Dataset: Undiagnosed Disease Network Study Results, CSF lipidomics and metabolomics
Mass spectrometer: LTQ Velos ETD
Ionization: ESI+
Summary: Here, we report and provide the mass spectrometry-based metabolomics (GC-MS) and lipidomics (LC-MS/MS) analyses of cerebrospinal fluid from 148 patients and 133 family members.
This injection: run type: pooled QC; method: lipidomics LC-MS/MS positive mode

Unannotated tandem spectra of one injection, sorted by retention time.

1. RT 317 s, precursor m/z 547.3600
strong (>30%): 247.0309 421.1721
medium (5-30%): 121.0226 127.0152 189.0318 217.0206 241.0633 245.0318 245.0933 284.8687 365.1122
weak (<5%): 102.9070 110.0560 110.1233 186.1658 212.8323 306.8472

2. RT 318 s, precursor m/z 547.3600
strong (>30%): 246.9426 421.1664 487.1361
medium (5-30%): 246.1482 488.3554 491.0877 529.1227 530.2798
weak (<5%): 133.0346 152.0971 245.0428 304.9384 419.0922 422.1655 449.0324 458.2657 470.3650 493.2228 503.3803 538.2893

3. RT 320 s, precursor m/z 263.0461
strong (>30%): 245.1868
medium (5-30%): 123.1300 134.9924 149.1761 163.0507 165.0422 175.1743 203.1397 205.1752 207.1876
weak (<5%): 109.0304 133.0951 136.9947 151.1539 177.7813 179.2115 189.0648 217.0190 219.1248

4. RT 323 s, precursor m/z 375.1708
strong (>30%): 263.0466 319.1090 375.1719

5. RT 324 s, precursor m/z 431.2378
strong (>30%): 245.0936 319.1090 375.1718
medium (5-30%): 189.0311 263.0464 301.1559
weak (<5%): 101.0594

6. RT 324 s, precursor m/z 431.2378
strong (>30%): 375.1050
medium (5-30%): 245.0229 301.0765
weak (<5%): 313.1051

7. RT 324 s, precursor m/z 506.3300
strong (>30%): 376.1748 377.1779 433.2406 489.3035
medium (5-30%): 375.1724 432.2373
weak (<5%): 321.1115

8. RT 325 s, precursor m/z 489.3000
strong (>30%): 376.1751 377.1780
medium (5-30%): 319.1097 320.1123 321.1152 375.1701 391.7947 409.8055 433.2407
weak (<5%): 432.2386 433.1509

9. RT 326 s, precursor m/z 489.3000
strong (>30%): 432.2435 433.1979
medium (5-30%): 376.1693 377.1574
weak (<5%): 431.4015

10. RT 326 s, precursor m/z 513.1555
strong (>30%): 213.0079 457.0939
medium (5-30%): 401.0313 513.1568
weak (<5%): 177.0310 189.0311 245.0936

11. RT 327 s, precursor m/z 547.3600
strong (>30%): 127.0157 247.0313 421.1722
medium (5-30%): 133.0861 166.9527 174.8330 245.0935 269.0430 284.8726 375.1462 402.7779 431.2296

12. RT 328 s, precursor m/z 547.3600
strong (>30%): 421.1629 487.2107
medium (5-30%): 247.0887 284.8881 449.0837 488.3674 491.0669 528.5543 529.4514 530.3438
weak (<5%): 245.0728 246.1768 327.3058 341.2453 355.1569 417.4694 426.2454 432.3778 454.1622 462.3184 473.4052 474.3318 478.9143 483.2460 501.3327 511.3471 516.3828 538.9999

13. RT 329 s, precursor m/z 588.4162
strong (>30%): 289.0646 401.2492 463.2912
medium (5-30%): 189.0026 227.0164 245.0694 258.9075 488.4070 489.8982 503.0640 529.2482 533.0281 557.2249 570.3270 571.2098 588.4091
weak (<5%): 127.0044 151.9863 296.2036 307.1077 433.2521 452.9184 462.6623 469.2950 509.2359 512.4482 522.0165 530.3829

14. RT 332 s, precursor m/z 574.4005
strong (>30%): 425.4242 487.2359 557.0110
medium (5-30%): 177.0871 184.0113 325.2046 426.2251 431.2306 469.9821 478.2708 488.2558 517.1700 521.1723 543.2101
weak (<5%): 138.9057 186.1205 195.0940 225.1880 281.2358 367.2330 465.2242 469.1932 477.2184 504.1019 527.3369 540.2669 554.1398

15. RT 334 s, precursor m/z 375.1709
strong (>30%): 263.0467 319.1091 375.1720

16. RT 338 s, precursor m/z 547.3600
strong (>30%): 487.3071 530.3882
medium (5-30%): 459.3361 463.0911 465.3435 488.3130 529.2566 538.6298
weak (<5%): 213.0954 252.0405 295.2966 305.2587 329.2177 339.2735 341.2554 399.2376 403.2150 417.4203 431.3439 441.4398 449.1490 470.2708 472.3804 475.1703 489.1557 491.2852 503.5750 515.4669

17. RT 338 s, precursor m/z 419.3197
strong (>30%): 163.1167 191.0896 192.0956 209.1222
medium (5-30%): 162.1105 190.0834 373.3151
weak (<5%): 133.0840 134.0902 149.0789 150.0853 372.3087

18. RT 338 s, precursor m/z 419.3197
strong (>30%): 209.1318
medium (5-30%): 163.0711 191.0685 192.0818 208.2509 372.3333 373.3333 400.3101 401.3108
weak (<5%): 162.1122 190.0917

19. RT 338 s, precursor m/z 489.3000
strong (>30%): 376.1752 377.1781
medium (5-30%): 320.1125 321.1150 375.1729 391.7947 432.2371 433.2410
weak (<5%): 319.1082 409.8080

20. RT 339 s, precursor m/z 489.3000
strong (>30%): 432.2463 433.1767
medium (5-30%): 376.1318 377.1259
weak (<5%): 431.2682

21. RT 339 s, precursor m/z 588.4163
strong (>30%): 463.1888 557.0988 570.1845 571.3108
medium (5-30%): 227.2060 289.0659 334.7370 363.2262 371.2054 399.3776 401.2484 458.1667 474.5262 486.0465 489.7085 513.2627 525.3293 526.2469 527.4241 528.3118 529.2676 532.2250 533.1224 539.1490 553.1143 565.5065 579.1752 580.1663

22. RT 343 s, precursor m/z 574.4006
strong (>30%): 487.1963 488.2750 557.2938 574.3948
medium (5-30%): 169.0437 313.3245 318.8947 335.1124 354.0702 423.5133 431.2009 436.3532 437.2258 440.2076 448.4150 471.3529 480.2879 482.2711 490.4079 500.5987 504.0497 517.2073 518.1445 528.2239 538.2202 539.2076 556.3176
weak (<5%): 531.0018

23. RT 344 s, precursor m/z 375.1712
strong (>30%): 263.0468 319.1092 375.1722

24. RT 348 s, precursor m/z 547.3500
strong (>30%): 487.3023 530.3740 538.2382
medium (5-30%): 284.7870 475.4349 488.3784 491.3130 529.3165 538.8783
weak (<5%): 191.0824 283.1675 335.3923 371.2596 403.2514 419.2559 431.2914 449.1101 469.3001 489.3488 490.5691 509.3533 511.2203 512.2990 515.1317 528.4722 539.6624

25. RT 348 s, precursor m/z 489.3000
strong (>30%): 376.1750 377.1777
medium (5-30%): 320.1121 321.1144 375.1704 433.2400
weak (<5%): 319.1091 391.7920 432.2392

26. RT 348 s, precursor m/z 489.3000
strong (>30%): 432.2397 433.2038
medium (5-30%): 376.1252 377.1410
weak (<5%): 431.3401

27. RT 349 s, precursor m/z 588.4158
strong (>30%): 401.2697 487.3047 528.2903 529.3165 570.4296 571.4152
medium (5-30%): 167.1968 191.0508 273.0788 344.0138 346.1693 369.3614 425.2783 435.3545 441.7239 472.1829 488.8621 499.1718 501.3478 509.4799 523.4269 525.4072 530.2739 543.3554 552.3638 556.1311 557.2834 579.3150

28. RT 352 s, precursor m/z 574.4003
strong (>30%): 365.3356 487.3046 488.2687 543.3990 556.4214 557.3817 565.6976 574.3973
medium (5-30%): 255.2799 266.1738 313.2212 316.1478 371.1937 375.3011 385.3203 431.3413 485.9448 514.9606 529.3290 542.2181 555.4424
weak (<5%): 175.0997 374.2613 386.1861 415.0592 518.1481

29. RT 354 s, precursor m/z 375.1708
strong (>30%): 263.0466 319.1091 375.1721

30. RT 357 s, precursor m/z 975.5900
strong (>30%): 375.1170 376.1860 431.1708 432.1943 487.2380 488.2447 489.2246
medium (5-30%): 262.9664 319.0728 320.0774 377.1013 433.1713
weak (<5%): 264.0536

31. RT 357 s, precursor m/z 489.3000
strong (>30%): 376.1747 377.1774
medium (5-30%): 319.1085 320.1119 321.1147 375.1631 433.2411
weak (<5%): 94.9492 117.9107 129.8912 130.9875 223.8063 228.0200 234.9158 264.0477 326.3979 378.0830 432.2311

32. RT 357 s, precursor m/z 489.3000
strong (>30%): 432.2712 433.2127
medium (5-30%): 376.1628 377.1606
weak (<5%): 431.3004

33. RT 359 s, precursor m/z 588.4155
strong (>30%): 463.3576 487.2914 528.3792 529.2525 570.2986 571.3173
medium (5-30%): 158.9678 198.1052 289.1652 317.1530 377.3420 425.4256 431.4042 436.3593 438.4258 441.1818 461.1036 513.5236 525.5165 530.1942 531.1946 532.2280 546.9293 553.5928 565.2781
weak (<5%): 464.3379 471.2593 545.2280

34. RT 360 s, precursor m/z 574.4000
strong (>30%): 487.3420 488.4044
medium (5-30%): 260.9879 343.2046 346.2377 355.2791 373.2538 435.1376 439.4000 518.0311 519.5052 556.2869 557.3942
weak (<5%): 431.4401

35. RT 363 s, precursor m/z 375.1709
strong (>30%): 263.0466 319.1090 375.1720

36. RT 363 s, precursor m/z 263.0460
strong (>30%): 245.2023
medium (5-30%): 113.0569 132.9932 135.0232 165.1140 193.2062 227.2027
weak (<5%): 99.0135 121.0305 139.0571 161.0513 163.1548 189.2082 203.0774 205.1464 219.0095

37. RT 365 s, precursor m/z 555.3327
strong (>30%): 537.4608 538.5950
medium (5-30%): 227.0944 264.2211 293.1564 353.3109 388.3273 426.2134 457.4268 464.1595 467.3891 471.1201 481.3077 482.3506 486.1501 488.3105 492.8624 495.2941 497.2765 499.1993 500.3469 509.3186 513.3681 521.2566 523.1884 531.3344 546.6333 548.1679

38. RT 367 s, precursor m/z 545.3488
strong (>30%): 489.1740
medium (5-30%): 253.1720 265.0887 315.1176 361.3001 369.2922 401.0442 485.1108 486.8122 488.2703 536.4063
weak (<5%): 193.2234 347.0929 431.0325 447.0243

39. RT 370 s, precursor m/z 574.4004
strong (>30%): 481.2817 488.2767 515.0944 539.2931 557.1409 565.8822
medium (5-30%): 191.0688 209.0334 234.1820 249.0851 269.0540 311.1252 349.9068 384.3565 413.2277 415.0659 428.1374 435.0918 442.3444 469.1384 489.3458 497.4553 509.3097 514.1585 532.2471 542.3245 555.8970 557.7846

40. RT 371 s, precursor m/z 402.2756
strong (>30%): 88.0824 385.3150
medium (5-30%): 102.0922 134.0322 190.8572 271.0723 310.1876 325.3282 345.1772 346.2204 347.1805 366.2028 374.3372 394.2828
weak (<5%): 149.1904 165.9328 214.0989 220.7731 235.1938 246.0798 283.3210 295.1719 301.0151 339.8803 356.2694 359.0760 365.2111 367.1205

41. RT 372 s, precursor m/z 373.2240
strong (>30%): 270.2749 302.1283 337.2576 355.2404 357.1005
medium (5-30%): 132.9138 159.0791 181.0071 193.0003 194.1894 195.0709 231.0162 233.2243 245.0914 254.2644 274.7272 279.1791 286.2125 300.1779 313.1551 315.2210 317.0212 327.1977 338.2513 341.0376 345.1782 356.3114 358.9120

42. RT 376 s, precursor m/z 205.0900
strong (>30%): 148.9334
medium (5-30%): 104.1199 159.0559 187.2191
weak (<5%): 108.9702 177.0925 193.9610

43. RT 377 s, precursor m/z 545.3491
strong (>30%): 489.1913 527.3754
medium (5-30%): 121.0836 163.0277 193.1061 237.1616 297.2856 299.2872 311.1021 323.1823 341.2563 385.3640 403.3157 406.3753 427.1496 455.0383 485.1924 487.1360 490.7748 501.9805 509.3364 513.7335 537.4930
weak (<5%): 314.2859 355.1435 459.9436 481.7166 511.4112

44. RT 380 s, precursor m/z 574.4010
strong (>30%): 133.0859 177.1120
medium (5-30%): 92.0053 117.0907 201.1308 273.8697 316.8640 339.2602 417.3501 435.5238

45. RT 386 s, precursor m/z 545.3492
strong (>30%): 184.1096 485.1853 487.2942 527.3470 528.3963
medium (5-30%): 185.1842 189.1575 208.9065 253.0954 279.1742 355.1688 367.2633 385.1823 393.1809 400.9460 429.3210 432.9577 441.3248 447.0456 457.2766 459.1711 460.0573 486.5177 489.2226 503.1790 526.3603 536.1470 537.4691

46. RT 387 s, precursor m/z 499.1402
strong (>30%): 245.0936 387.0156 443.0784
medium (5-30%): 189.0311 198.9921 499.1412

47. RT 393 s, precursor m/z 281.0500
strong (>30%): 206.0843 207.1218 263.2587 281.0526
medium (5-30%): 95.0698 149.1543 150.0517 151.0109 156.0811 182.8390 193.0896 221.1113 235.2562 245.2433 246.3063 262.2846 265.1252 267.0695
weak (<5%): 81.0474 97.0261 121.0077 135.1511 148.0983 160.9764 166.1879 169.0334 205.1239 211.1550

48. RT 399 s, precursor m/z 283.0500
strong (>30%): 265.0247 267.0692
medium (5-30%): 123.0560 133.0210 135.0671 137.0120 143.0018 151.1996 155.0410 165.0491 171.1203 176.9699 195.0870 197.1816 209.0358 211.2412 220.9905 223.2048 225.2148 227.1838 237.2120 238.0629 241.1048 247.1927 251.2359
weak (<5%): 89.1164 266.0788 267.9107

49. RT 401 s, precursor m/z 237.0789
strong (>30%): 104.0796 219.0787
medium (5-30%): 153.0647 159.1662 161.9990 163.1476 177.0803 179.1009 191.1922 195.0918 201.1054 209.0263
weak (<5%): 113.0275 123.0728 124.9321 135.1522 149.0986 151.0877 172.0623 173.0909 177.9311 181.1357 207.2563

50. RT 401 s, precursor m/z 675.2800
strong (>30%): 563.1547 619.2181
medium (5-30%): 200.9892 333.0833 389.1462 507.0924 562.1602 618.2238 675.2816
weak (<5%): 331.0860 388.1519 506.0988 561.1573

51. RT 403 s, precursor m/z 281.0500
strong (>30%): 206.1561 207.1917 263.1849
medium (5-30%): 139.1590 155.1436 205.1615 223.2759 237.1791 245.1339 262.1267 264.2798 266.9306
weak (<5%): 123.0290 151.0915 177.1783 179.0921 190.1904 197.2519 220.2063 221.9453 235.0314 247.0924 251.0817 267.9886 270.0533
